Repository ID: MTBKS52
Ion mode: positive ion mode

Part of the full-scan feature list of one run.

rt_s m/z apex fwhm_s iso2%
314 801.234 4.7e1 4 -
314 191.138 2.2e1 4 -
314 778.266 2.2e1 3 -
315 263.969 3.6e1 3 -
315 743.241 3.4e1 4 -
315 105.034 3.3e1 3 -
315 123.043 2.3e1 3 -
315 769.162 2.2e1 3 -
315 130.965 4.5e1 4 -
316 787.210 2.4e1 7 -
316 163.041 2.0e1 4 -
317 588.079 6.9e1 5 -
317 1017.235 3.2e1 3 -
318 1007.231 8.2e1 4 -
318 1530.292 6.1e1 2 -
318 354.085 5.9e1 2 -
318 330.071 2.2e1 5 -
318 525.119 5.3e1 4 -
318 633.083 3.1e1 4 -
318 731.251 2.1e1 3 -
319 757.198 8.5e1 4 -
319 592.054 6.1e1 4 -
319 1041.167 3.9e1 2 -
319 689.206 3.1e1 4 -
319 1009.201 4.1e1 4 -
319 546.047 2.4e1 4 -
320 830.167 6.1e1 3 -
320 799.161 3.4e1 3 -
320 565.158 2.7e1 3 -
321 845.207 7.7e1 4 -
321 351.068 5.2e1 3 -
321 799.183 3.1e1 4 -
321 195.137 6.9e1 3 -
321 801.213 3.6e1 3 -
324 521.228 2.1e1 4 -
324 867.269 2.6e1 5 -
325 520.229 6.6e1 6 -
325 186.955 3.3e1 15 -
326 741.204 3.1e1 4 -
327 775.216 3.6e1 2 -
327 261.074 3.4e1 3 -
327 149.026 2.5e1 4 -
328 491.117 4.9e1 5 -
328 771.233 4.7e1 2 -
329 805.266 2.4e1 4 -
329 492.114 2.0e1 6 -
329 641.195 2.0e1 6 -
329 175.143 4.2e1 3 -
330 141.961 3.1e1 17 -
330 441.208 2.8e1 4 -
331 773.250 4.0e1 5 -
331 746.197 9.0e1 3 -
331 771.208 7.5e1 4 -
331 747.215 2.4e1 4 -
331 853.220 2.2e1 3 -
332 711.182 7.4e1 4 -
332 671.184 5.9e1 4 -
332 963.276 4.8e1 4 -
332 714.202 5.5e1 4 -
332 285.167 4.3e1 6 -
332 517.156 2.4e1 3 -
332 609.280 2.0e1 5 -
333 715.201 5.8e1 6 -
333 460.090 2.1e1 4 -
334 141.956 2.7e1 10 -
334 635.288 6.5e1 3 -
334 429.164 5.5e1 3 -
334 537.308 2.5e1 3 -
334 717.210 2.1e1 5 -
335 595.293 6.8e1 2 -
335 317.249 5.3e1 3 -
335 666.212 4.6e1 3 -
335 581.199 2.5e1 3 -
335 271.191 5.1e1 3 -
338 468.231 3.2e1 3 -
338 491.120 2.9e1 4 -
338 741.215 4.5e1 5 -
338 519.251 2.4e1 4 -
339 681.168 2.0e1 4 -
339 128.951 5.5e1 65 -
340 551.138 3.8e1 3 -
340 743.246 3.9e1 3 -
342 569.172 2.3e1 3 -
342 740.178 2.0e1 4 -
342 741.199 6.7e1 5 -
342 739.188 6.3e1 3 -
342 186.957 3.1e1 10 -
343 493.133 5.4e1 5 -
343 711.182 6.4e1 4 -
343 769.175 2.8e1 4 -
343 768.286 2.5e1 3 -
344 285.169 2.7e1 4 -
346 141.960 4.5e1 14 -
346 461.189 4.3e1 4 -
347 253.140 3.3e1 3 -
348 331.076 6.0e1 5 -
348 271.190 4.6e1 3 -
348 666.205 2.5e1 3 -
350 831.185 3.9e1 3 -
350 429.140 2.9e1 3 -
